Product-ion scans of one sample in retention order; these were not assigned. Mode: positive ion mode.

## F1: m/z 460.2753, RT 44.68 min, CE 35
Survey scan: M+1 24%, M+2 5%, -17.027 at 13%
m/z 443.1148: 1000; 397.1181: 115; 278.9909: 80; 323.1061: 78; 235.1144: 77; 147.0278: 67; 191.0588: 52; 341.2091: 26; 366.9668: 24.

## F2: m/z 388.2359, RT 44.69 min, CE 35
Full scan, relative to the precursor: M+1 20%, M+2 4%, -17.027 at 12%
m/z 353.0284: 1000; 371.2336: 35.

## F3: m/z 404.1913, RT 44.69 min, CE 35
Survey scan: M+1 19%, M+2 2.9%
m/z 386.1931: 1000; 330.3749: 398; 342.2797: 381; 297.7826: 343; 311.1593: 309; 233.8371: 264; 360.0023: 255; 300.3414: 254; 332.1482: 216; 270.9435: 203; 390.0826: 184; 203.1274: 182; 266.9464: 181; 274.9129: 151; 344.3156: 136; 362.3799: 123; 377.2410: 115; 359.2321: 111; 227.0894: 93; 322.3869: 92; 276.1754: 89; 285.0911: 89.

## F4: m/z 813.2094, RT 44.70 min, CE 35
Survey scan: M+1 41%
m/z 519.1059: 1000; 651.0936: 736; 271.0359: 594; 794.9944: 398; 663.1111: 294; 681.1246: 170; 645.2247: 126; 777.2155: 68; 627.1516: 53; 403.1931: 38; 433.0706: 37; 565.1193: 35; 313.0981: 34; 609.1484: 26; 589.3967: 21.

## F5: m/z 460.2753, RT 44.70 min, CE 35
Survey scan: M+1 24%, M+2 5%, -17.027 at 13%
m/z 444.0473: 1000; 398.1152: 98; 236.0699: 53; 234.9950: 51; 324.0860: 50; 280.0328: 48; 190.9613: 40; 397.2727: 40; 279.1112: 35; 146.9632: 35; 323.1001: 28; 192.0491: 26; 148.0081: 23.

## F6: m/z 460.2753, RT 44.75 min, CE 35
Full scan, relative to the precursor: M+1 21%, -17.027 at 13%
m/z 443.1469: 1000; 397.0317: 131; 235.0342: 92; 278.9130: 71; 323.2069: 64; 147.0467: 59; 191.1038: 54; 341.2333: 31; 367.1612: 25.

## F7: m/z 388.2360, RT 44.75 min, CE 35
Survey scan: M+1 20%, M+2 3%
m/z 352.9912: 1000; 352.3541: 67; 370.3875: 39; 311.0841: 20.

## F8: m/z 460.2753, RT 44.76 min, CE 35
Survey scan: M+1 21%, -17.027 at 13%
m/z 444.2511: 1000; 398.0740: 156; 234.9516: 69; 324.1512: 61; 235.9597: 52; 146.9731: 43; 190.9414: 40; 280.0062: 38; 323.1779: 37; 342.2454: 33; 278.9713: 30; 397.0764: 29; 191.9241: 28; 148.0339: 26; 368.1233: 21.

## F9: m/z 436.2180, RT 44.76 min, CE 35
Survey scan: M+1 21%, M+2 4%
m/z 418.3916: 1000; 422.3356: 419; 436.2132: 403; 380.2444: 351; 408.4802: 230; 137.0002: 224; 299.2173: 207; 398.0358: 190; 407.0285: 166; 272.8815: 159; 421.2866: 149; 282.0925: 143; 346.7432: 100; 317.3126: 90; 284.9610: 87; 195.0825: 77; 205.7968: 70; 419.1971: 66; 347.9713: 65; 374.4353: 64; 393.3123: 58; 254.9887: 41.

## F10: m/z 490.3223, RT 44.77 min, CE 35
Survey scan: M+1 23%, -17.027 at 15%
m/z 473.2069: 1000; 309.1783: 27; 385.1714: 25.

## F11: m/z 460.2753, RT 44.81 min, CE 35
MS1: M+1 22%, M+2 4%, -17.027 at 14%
m/z 443.1357: 1000; 397.0647: 142; 235.0905: 86; 279.0673: 77; 323.1982: 66; 190.8888: 63; 147.0281: 60; 367.0383: 37; 396.4005: 24; 341.2638: 24; 295.0212: 21.

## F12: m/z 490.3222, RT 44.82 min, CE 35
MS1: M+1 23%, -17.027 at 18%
m/z 473.1468: 1000; 309.1598: 26; 385.2169: 25; 176.9960: 21.

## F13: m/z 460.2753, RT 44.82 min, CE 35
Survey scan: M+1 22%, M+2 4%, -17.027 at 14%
m/z 444.1630: 1000; 443.3035: 353; 398.0925: 125; 397.2695: 81; 324.1154: 76; 147.0310: 68; 235.0605: 66; 236.1308: 64; 280.0611: 54; 278.9683: 44; 191.1022: 44; 191.9843: 27; 323.0840: 27; 342.1456: 26; 148.0855: 24.

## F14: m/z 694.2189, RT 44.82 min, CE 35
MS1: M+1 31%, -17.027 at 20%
m/z 460.9928: 1000; 478.9879: 548; 443.0442: 546; 247.1010: 289; 289.0771: 288; 339.0034: 284; 425.0714: 209; 393.1598: 204; 230.9992: 177; 357.1006: 176; 273.0757: 150; 213.0139: 131; 675.2103: 107; 271.1574: 104; 375.0800: 94; 204.9837: 89; 446.0903: 77; 321.1159: 69; 411.0737: 67; 248.9515: 66; 496.9132: 61; 676.2529: 55.

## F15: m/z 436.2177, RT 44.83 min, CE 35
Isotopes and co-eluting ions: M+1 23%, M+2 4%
m/z 383.2367: 1000; 401.3110: 814; 422.2247: 711; 347.0600: 410; 408.1487: 378; 417.9642: 333; 248.9287: 309; 300.9116: 276; 364.9993: 198; 192.8813: 198; 246.9572: 182; 409.3528: 177; 203.1708: 163; 297.0166: 147; 289.9594: 144; 313.1200: 129; 419.3477: 122; 339.2429: 122; 374.3269: 106; 379.0588: 106; 212.2381: 91; 136.8999: 75.

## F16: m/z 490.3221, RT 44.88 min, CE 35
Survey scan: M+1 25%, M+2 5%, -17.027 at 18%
m/z 473.1474: 1000; 385.2503: 25; 147.0634: 24; 309.0969: 24; 429.2986: 24; 265.0204: 22; 177.0052: 20.

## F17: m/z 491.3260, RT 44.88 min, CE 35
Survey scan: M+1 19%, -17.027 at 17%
m/z 474.1538: 1000.

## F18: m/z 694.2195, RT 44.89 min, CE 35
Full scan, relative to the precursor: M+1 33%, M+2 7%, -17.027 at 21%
m/z 461.0002: 1000; 478.9229: 597; 443.1466: 468; 247.1164: 314; 339.0106: 303; 392.9575: 260; 289.1648: 252; 425.0760: 190; 230.9359: 187; 357.1536: 169; 273.1263: 164; 212.9873: 159; 271.1109: 113; 375.1147: 111; 445.9436: 107; 205.0970: 92; 410.9426: 67; 497.0195: 65; 321.0390: 64; 417.0023: 64; 675.3896: 63; 249.0137: 58.

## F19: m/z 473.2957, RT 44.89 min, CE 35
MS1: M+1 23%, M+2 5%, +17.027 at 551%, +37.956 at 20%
m/z 147.0356: 1000; 177.1122: 841; 429.1351: 804; 385.2661: 674; 221.0391: 605; 309.1212: 429; 265.0635: 377; 352.9911: 277; 235.0265: 218; 253.1450: 210; 322.7308: 162; 341.2227: 159; 366.9435: 150; 278.9234: 120; 191.0803: 115; 422.6773: 115; 311.2052: 100; 219.1441: 98; 411.4061: 96; 455.5190: 88; 454.9007: 75; 413.1401: 72.

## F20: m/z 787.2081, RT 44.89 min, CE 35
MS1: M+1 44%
m/z 287.1440: 1000; 449.0626: 920; 339.0361: 624; 625.1971: 242; 317.1172: 154; 329.2151: 130; 479.0920: 94; 321.1146: 91; 431.0047: 63; 308.9994: 47; 607.1028: 47; 768.5882: 43; 769.3597: 37; 624.2320: 37; 359.1400: 27; 395.2247: 26.

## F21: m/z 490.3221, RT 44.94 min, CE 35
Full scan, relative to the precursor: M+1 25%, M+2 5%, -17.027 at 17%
m/z 474.1232: 1000.

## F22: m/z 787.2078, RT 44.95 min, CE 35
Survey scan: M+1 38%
m/z 287.0486: 1000; 449.0225: 766; 339.0857: 586; 624.9962: 259; 317.0861: 168; 329.1653: 157; 479.0663: 122; 321.1591: 86; 607.0881: 59; 359.1020: 44; 431.2352: 43; 309.1004: 40; 769.2992: 29; 413.1005: 23; 768.6459: 23.

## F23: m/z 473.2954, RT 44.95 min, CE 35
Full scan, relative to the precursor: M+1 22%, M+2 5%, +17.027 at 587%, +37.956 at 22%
m/z 146.8792: 1000; 429.1529: 821; 309.1784: 749; 177.1790: 660; 385.1752: 575; 221.0101: 474; 265.1574: 310; 353.2732: 296; 341.1352: 252; 234.9981: 236; 322.8085: 224; 297.1157: 208; 253.1855: 188; 367.0221: 159; 190.9005: 152; 413.1826: 112; 206.8847: 109; 397.3268: 91; 456.3133: 83; 358.2987: 82; 454.3954: 78; 407.4283: 74.

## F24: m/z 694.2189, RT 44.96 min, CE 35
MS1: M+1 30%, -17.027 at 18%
m/z 461.0078: 1000; 479.0092: 528; 443.0860: 472; 289.1524: 296; 339.0819: 268; 247.0443: 264; 392.9903: 246; 357.1185: 194; 273.0690: 153; 212.9830: 149; 675.2188: 137; 231.0273: 127; 425.1801: 127; 205.0782: 127; 271.1556: 126; 375.0898: 99; 249.0434: 81; 478.3997: 78; 676.4053: 68; 320.9868: 65; 445.9810: 63; 419.0811: 50.

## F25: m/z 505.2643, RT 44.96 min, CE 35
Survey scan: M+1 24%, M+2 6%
m/z 487.1481: 1000; 474.2573: 738; 473.2342: 309; 444.0840: 300; 257.1864: 287; 373.2124: 277; 338.1502: 215; 343.0073: 170; 324.3056: 166; 301.3008: 149; 329.2534: 146; 445.2640: 140; 415.2346: 132; 490.2641: 121; 354.1734: 115; 439.3005: 109; 443.2798: 108; 472.1987: 105; 319.0457: 95; 469.0403: 95; 488.1071: 93; 407.4544: 88.

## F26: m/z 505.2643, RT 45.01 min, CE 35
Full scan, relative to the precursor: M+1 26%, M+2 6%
m/z 372.9701: 1000; 487.2069: 472; 473.3005: 390; 211.0359: 332; 444.1703: 288; 474.3138: 219; 423.8897: 131; 495.8196: 96; 370.8652: 91; 416.3388: 91; 429.6693: 90; 433.3927: 81; 328.7789: 79; 301.1565: 75; 336.3209: 75; 223.1476: 73; 325.3318: 69; 415.4970: 65; 383.1909: 63; 261.1202: 57; 193.2014: 56; 194.1939: 54.

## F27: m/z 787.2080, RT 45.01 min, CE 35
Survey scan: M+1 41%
m/z 287.1511: 1000; 449.1662: 869; 339.0718: 660; 317.1843: 273; 625.1065: 232; 329.1074: 187; 479.1321: 176; 321.1729: 120; 607.1255: 63; 359.1325: 57; 769.1055: 57; 309.1078: 54; 431.1235: 53; 624.4160: 39.

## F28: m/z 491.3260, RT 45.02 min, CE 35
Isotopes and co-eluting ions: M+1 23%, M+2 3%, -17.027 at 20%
m/z 474.3302: 1000; 386.2934: 26; 146.9764: 23; 430.3180: 21.

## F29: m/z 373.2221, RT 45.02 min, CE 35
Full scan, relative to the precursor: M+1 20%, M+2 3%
m/z 211.0402: 1000; 193.1867: 271; 135.0982: 151; 175.1407: 141; 119.0171: 83; 132.9594: 37.

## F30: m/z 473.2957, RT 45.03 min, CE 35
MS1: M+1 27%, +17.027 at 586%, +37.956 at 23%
m/z 177.0908: 1000; 385.1644: 898; 147.0392: 894; 429.2216: 677; 190.9280: 623; 454.9931: 559; 309.0549: 532; 264.9711: 530; 220.9428: 416; 297.0808: 339; 397.1236: 309; 341.2153: 289; 353.1278: 269; 323.0837: 184; 320.8809: 148; 413.2582: 146; 367.0048: 134; 445.1812: 130; 415.0784: 122; 311.2459: 110; 225.0039: 95; 135.0943: 83.

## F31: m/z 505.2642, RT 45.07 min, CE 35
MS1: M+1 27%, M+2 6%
m/z 373.0464: 1000; 487.4258: 589; 211.1578: 360; 175.1398: 136; 193.2043: 136; 474.2765: 130; 379.3414: 117; 473.1923: 116; 415.4245: 78; 257.1182: 72; 371.0759: 72; 325.3054: 70; 429.8048: 67; 447.4174: 66; 343.4024: 66; 280.2401: 64; 460.6828: 60; 429.1183: 59; 432.3388: 59; 268.1411: 59; 176.7978: 59; 385.0497: 59.

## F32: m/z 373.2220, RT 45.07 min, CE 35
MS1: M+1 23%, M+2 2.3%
m/z 211.1404: 1000; 193.0029: 300; 175.1575: 147; 119.0207: 136; 135.1258: 135; 133.1352: 38.

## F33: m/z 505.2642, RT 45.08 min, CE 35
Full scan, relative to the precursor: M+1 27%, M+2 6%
m/z 377.1346: 1000; 374.0486: 663; 488.1270: 586; 453.0435: 530; 320.8376: 470; 338.9229: 345; 373.1495: 224; 470.0656: 160; 163.1046: 136; 489.4591: 130; 313.0490: 126; 256.2175: 125; 443.2720: 102; 470.9654: 96; 212.9964: 92; 394.9099: 91; 492.4106: 89; 194.9425: 89; 212.0770: 87; 446.0560: 78; 411.2162: 68; 162.1502: 64.

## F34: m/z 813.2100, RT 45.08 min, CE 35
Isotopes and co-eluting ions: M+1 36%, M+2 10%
m/z 519.0914: 1000; 651.1009: 739; 271.0433: 556; 433.0480: 62; 795.1512: 42; 565.1022: 40; 403.1027: 36; 663.1871: 29; 681.2272: 24; 475.1204: 24.

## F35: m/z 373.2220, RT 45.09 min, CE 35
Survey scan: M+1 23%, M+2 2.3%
m/z 212.2298: 1000; 194.1786: 366; 211.1557: 335; 356.0202: 200; 176.0174: 198; 135.0628: 131; 193.2337: 109; 136.0910: 68; 330.3914: 65; 365.0068: 41; 263.0379: 38; 338.1934: 38; 328.0867: 36; 119.0264: 35; 120.1378: 34; 109.1012: 33; 309.2796: 32; 357.2671: 27; 287.3555: 25; 315.1694: 24; 244.9676: 21; 237.0020: 20.

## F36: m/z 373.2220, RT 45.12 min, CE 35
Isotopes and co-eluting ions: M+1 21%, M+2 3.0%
m/z 211.1453: 1000; 193.0920: 269; 135.0714: 189; 175.1552: 178; 118.9719: 88; 355.1489: 54; 132.9836: 27; 313.1275: 21.

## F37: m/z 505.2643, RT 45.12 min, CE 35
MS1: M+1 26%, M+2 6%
m/z 320.9387: 1000; 338.8296: 795; 374.0181: 341; 453.1708: 335; 320.2198: 255; 488.2762: 253; 162.8929: 217; 377.2099: 216; 373.0503: 215; 313.1190: 177; 302.9793: 108; 212.1840: 94; 211.1346: 93; 309.0503: 70; 195.0973: 63; 417.4497: 57; 285.1158: 56; 424.6614: 51; 330.1068: 46; 444.3173: 45; 470.4453: 40; 213.0480: 37.

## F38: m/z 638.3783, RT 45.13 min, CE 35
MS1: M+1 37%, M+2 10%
m/z 585.1736: 1000; 584.5670: 119; 235.0184: 107; 542.9464: 105; 278.9858: 96; 323.0584: 78; 191.0283: 74; 367.0565: 57; 410.9648: 37.

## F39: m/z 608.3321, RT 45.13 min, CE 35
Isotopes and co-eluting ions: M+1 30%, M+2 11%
m/z 554.9296: 1000; 234.9878: 70; 590.3209: 56; 190.9935: 52; 293.0449: 49; 249.0873: 47; 527.0934: 44; 336.9529: 41; 279.0495: 38; 512.9633: 34; 323.0081: 34; 378.9344: 31; 381.2080: 29; 367.0798: 28; 202.9570: 27; 335.1276: 27; 572.6288: 27; 422.9767: 25; 466.9411: 22; 510.9277: 21.

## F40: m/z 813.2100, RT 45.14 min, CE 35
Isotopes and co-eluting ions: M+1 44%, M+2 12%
m/z 519.1005: 1000; 651.1509: 724; 271.1512: 554; 433.1133: 60; 565.0809: 34; 403.1694: 34; 475.2406: 30; 727.0931: 21.

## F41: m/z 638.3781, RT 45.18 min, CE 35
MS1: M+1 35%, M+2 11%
m/z 585.1179: 1000; 234.9616: 100; 543.0276: 97; 278.9407: 83; 190.9407: 70; 323.0689: 68; 367.0769: 51; 411.0203: 32.

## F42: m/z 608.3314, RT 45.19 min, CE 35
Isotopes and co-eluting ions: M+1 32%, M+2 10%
m/z 555.0193: 1000; 554.3852: 110; 235.0556: 86; 590.2361: 66; 293.0022: 53; 191.0161: 52; 278.9078: 51; 526.9832: 50; 248.9554: 47; 337.0595: 45; 513.1339: 44; 380.9608: 43; 323.1417: 39; 378.9861: 36; 572.6116: 32; 203.0704: 32; 422.9635: 27; 205.0251: 24; 424.8253: 23; 466.8138: 22; 335.2857: 22; 367.0457: 21.

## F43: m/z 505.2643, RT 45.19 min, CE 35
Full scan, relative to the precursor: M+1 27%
m/z 320.9845: 1000; 338.8357: 779; 320.2668: 308; 162.8801: 241; 488.2823: 188; 453.2437: 124; 312.9359: 119; 338.1180: 62; 309.0392: 62; 144.9704: 62; 489.0452: 58; 356.1071: 42; 284.7943: 41; 330.0573: 39; 159.0225: 38; 273.2735: 35; 291.1101: 34; 470.8763: 32; 374.1348: 32; 373.2424: 31; 377.1865: 28; 308.3788: 24.

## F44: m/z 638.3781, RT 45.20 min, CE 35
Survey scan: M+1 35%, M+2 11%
m/z 586.2469: 1000; 585.5441: 274; 544.0808: 86; 234.9555: 63; 190.9021: 52; 324.0709: 45; 278.9244: 42; 279.9997: 39; 236.0673: 36; 323.1348: 33; 192.0086: 32; 621.3246: 29; 272.0807: 28; 271.1062: 28; 368.0664: 27; 542.9307: 22; 577.2924: 22; 412.1041: 20.

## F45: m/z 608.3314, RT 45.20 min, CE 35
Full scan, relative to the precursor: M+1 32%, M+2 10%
m/z 556.1449: 1000; 555.4152: 203; 591.3810: 77; 514.0273: 63; 191.0749: 51; 573.0430: 45; 235.0672: 44; 280.0102: 43; 279.0385: 37; 335.9599: 36; 338.1337: 36; 236.0648: 35; 250.0110: 31; 294.0176: 31; 382.0340: 31; 248.9170: 29; 323.1588: 28; 528.1453: 27; 423.9946: 26; 293.0732: 25; 204.1180: 25; 324.1132: 24.

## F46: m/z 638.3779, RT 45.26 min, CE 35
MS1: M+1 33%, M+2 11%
m/z 585.1395: 1000; 279.0268: 90; 543.0850: 86; 191.0060: 81; 322.9884: 81; 235.0037: 81; 366.9881: 44; 271.1486: 42; 272.1978: 41; 411.0544: 35.

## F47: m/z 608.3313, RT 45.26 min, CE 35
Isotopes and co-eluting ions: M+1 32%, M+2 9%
m/z 555.0745: 1000; 554.4423: 193; 235.0559: 83; 278.9536: 63; 293.0106: 59; 190.9859: 58; 590.4087: 53; 527.0551: 50; 512.9305: 49; 337.0252: 48; 249.0464: 47; 380.9536: 42; 466.8776: 38; 335.0453: 35; 572.8306: 34; 203.0195: 33; 323.0851: 30; 423.0226: 29; 379.0687: 28; 204.9893: 26; 367.0983: 22.

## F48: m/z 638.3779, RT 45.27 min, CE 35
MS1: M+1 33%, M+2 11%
m/z 586.1334: 1000; 585.4140: 158; 271.0042: 116; 272.1633: 68; 301.0615: 62; 273.1597: 60; 544.2545: 56; 191.0214: 44; 234.9019: 43; 278.8568: 43; 322.9431: 41; 621.3753: 40; 280.0092: 39; 543.5595: 36; 368.1402: 34; 323.9908: 30; 235.9626: 29; 191.9845: 27; 367.1702: 21.

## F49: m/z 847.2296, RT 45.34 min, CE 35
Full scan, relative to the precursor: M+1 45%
m/z 479.1895: 1000; 317.1246: 896; 369.1341: 537; 359.1318: 278; 685.0330: 205; 828.9592: 169; 351.1999: 143; 709.3601: 112; 461.0958: 105; 667.0209: 45; 302.0225: 45; 328.9614: 34; 503.1446: 31; 383.0273: 30; 811.2641: 29; 803.4069: 29; 285.2082: 27; 792.9630: 27; 621.3571: 26; 622.9529: 23; 425.2053: 21.

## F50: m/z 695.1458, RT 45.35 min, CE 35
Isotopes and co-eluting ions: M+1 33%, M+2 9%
m/z 271.0264: 1000; 519.1054: 232; 609.1541: 229; 677.0056: 64; 651.1738: 37; 433.1865: 32; 501.1503: 24; 475.2244: 23.

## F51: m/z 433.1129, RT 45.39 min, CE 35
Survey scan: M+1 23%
m/z 271.0478: 1000; 415.2584: 444; 225.1136: 160; 414.4944: 153; 397.1141: 85; 147.0769: 65; 226.9490: 64; 252.9800: 58; 367.2117: 47; 418.0544: 45; 351.4234: 45; 387.2082: 43; 313.0682: 39; 423.8196: 32; 193.1989: 31; 373.3886: 30; 321.1369: 28; 343.2253: 27; 294.2959: 26; 403.3242: 25; 293.1374: 24; 358.3109: 21.

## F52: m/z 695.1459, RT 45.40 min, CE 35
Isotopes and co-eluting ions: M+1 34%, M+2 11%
m/z 271.0706: 1000; 519.1472: 218; 609.0955: 206; 433.0660: 33; 651.1230: 29; 677.3851: 26; 676.7286: 23; 475.1672: 22; 313.1560: 20.

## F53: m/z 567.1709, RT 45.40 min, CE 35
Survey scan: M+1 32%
m/z 405.1286: 1000; 435.0209: 354; 272.1611: 277; 549.2796: 253; 271.1111: 237; 369.0634: 233; 315.0945: 178; 273.0921: 177; 434.1211: 170; 459.1175: 161; 548.3602: 153; 404.4770: 141; 433.0718: 111; 387.1047: 108; 416.9700: 77; 513.0827: 68; 531.0298: 59; 297.0775: 54; 318.2831: 48; 477.1446: 44; 319.2014: 42; 368.1451: 42.

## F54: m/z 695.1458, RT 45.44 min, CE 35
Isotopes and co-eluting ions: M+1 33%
m/z 271.0353: 1000; 609.1043: 226; 519.1184: 222; 272.0905: 50; 677.1014: 45; 651.0850: 37; 433.0702: 26; 475.0864: 24; 610.1047: 21; 313.1563: 20.

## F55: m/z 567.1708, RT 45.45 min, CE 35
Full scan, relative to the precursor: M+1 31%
m/z 405.0848: 1000; 435.0674: 455; 434.0797: 378; 549.1913: 286; 271.2122: 232; 315.1674: 223; 548.3414: 177; 369.1154: 176; 272.1661: 172; 433.1660: 159; 273.1808: 139; 404.4147: 128; 530.2831: 121; 459.1573: 94; 323.1602: 88; 305.2509: 67; 386.7214: 64; 531.0673: 61; 297.1262: 59; 513.2701: 54; 417.2430: 53; 447.0954: 51.

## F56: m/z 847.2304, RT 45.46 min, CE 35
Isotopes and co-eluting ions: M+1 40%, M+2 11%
m/z 479.0604: 1000; 317.1506: 940; 369.0631: 475; 684.9420: 295; 359.1679: 244; 828.9822: 168; 461.0884: 82; 667.1081: 75; 351.1096: 74; 792.9788: 44; 425.3109: 32; 383.1261: 29; 491.2063: 27; 802.3946: 24; 811.0867: 24; 302.0731: 23; 715.3259: 23; 333.1932: 23.

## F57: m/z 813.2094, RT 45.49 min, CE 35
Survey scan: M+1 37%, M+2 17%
m/z 519.1793: 1000; 651.0869: 713; 271.0382: 376; 433.0829: 48; 565.3007: 24; 403.1883: 23.

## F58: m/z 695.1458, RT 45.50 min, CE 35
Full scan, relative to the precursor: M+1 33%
m/z 271.1041: 1000; 519.1577: 219; 609.1197: 218; 272.1385: 78; 677.1078: 43; 651.0970: 36; 610.1207: 33; 520.2902: 28; 475.1394: 23; 433.1021: 22.

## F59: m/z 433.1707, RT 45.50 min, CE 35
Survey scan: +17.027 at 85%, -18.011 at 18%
m/z 397.0542: 1000; 271.0901: 993; 415.0729: 352; 225.1032: 266; 185.1752: 191; 414.4225: 185; 278.7220: 130; 339.2766: 112; 391.1377: 93; 138.9519: 92; 277.0125: 90; 373.0554: 75; 375.1938: 65; 401.3098: 65; 405.2117: 63; 319.2457: 62; 329.0931: 57; 154.1829: 52; 398.1853: 49; 328.1797: 49; 265.0525: 44; 193.1439: 44.

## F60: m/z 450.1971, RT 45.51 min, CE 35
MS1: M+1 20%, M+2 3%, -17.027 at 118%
m/z 432.9913: 1000; 167.0965: 907; 415.0172: 390; 432.2832: 354; 397.0096: 197; 414.2993: 182; 373.1660: 174; 420.1993: 130; 185.0732: 90; 327.2336: 78; 138.9759: 61; 288.1118: 59; 387.0049: 39; 249.2507: 35; 169.0780: 33; 406.3083: 32; 316.8972: 28; 276.7723: 27; 430.6685: 26; 202.1542: 24; 309.1241: 23; 156.9971: 23.

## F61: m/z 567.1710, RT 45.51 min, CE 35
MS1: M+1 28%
m/z 434.0654: 1000; 435.1370: 469; 405.0522: 335; 433.1005: 276; 272.0547: 251; 271.1371: 219; 548.8652: 195; 273.1133: 94; 404.2024: 80; 315.0982: 75; 369.2562: 75; 549.5239: 69; 530.9681: 65; 393.2316: 61; 387.1463: 54; 458.9292: 50; 471.0855: 37; 323.1438: 33; 417.1272: 28; 513.3035: 27; 403.1363: 23; 305.3121: 20.

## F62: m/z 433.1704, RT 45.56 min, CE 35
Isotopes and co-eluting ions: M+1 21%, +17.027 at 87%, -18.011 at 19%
m/z 397.0459: 1000; 398.0646: 184; 271.0875: 123; 225.1221: 96; 415.3586: 68.

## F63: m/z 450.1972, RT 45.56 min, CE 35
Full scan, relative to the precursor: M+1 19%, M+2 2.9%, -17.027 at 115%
m/z 433.0467: 1000; 167.1212: 919; 414.6520: 367; 432.3566: 303; 397.1590: 291; 415.2890: 190; 373.1976: 188; 185.1048: 117; 379.2206: 58; 327.1245: 53; 231.0338: 52; 139.1206: 47; 169.0807: 44; 225.1908: 37; 431.3412: 36; 406.2000: 35; 329.1273: 32; 248.9405: 32; 392.0810: 32; 390.4370: 31; 287.0299: 31; 440.9218: 24.

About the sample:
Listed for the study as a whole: Petroselinum crispum, blank sample
MS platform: LTQ-FT (Thermo Fisher Scientific)
This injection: tissue: shoot; cultivar: Paramount; organism: Petroselinum crispum; treatment: greenhouse grown, 34S labeled
Study: LC-MS analysis of parsley
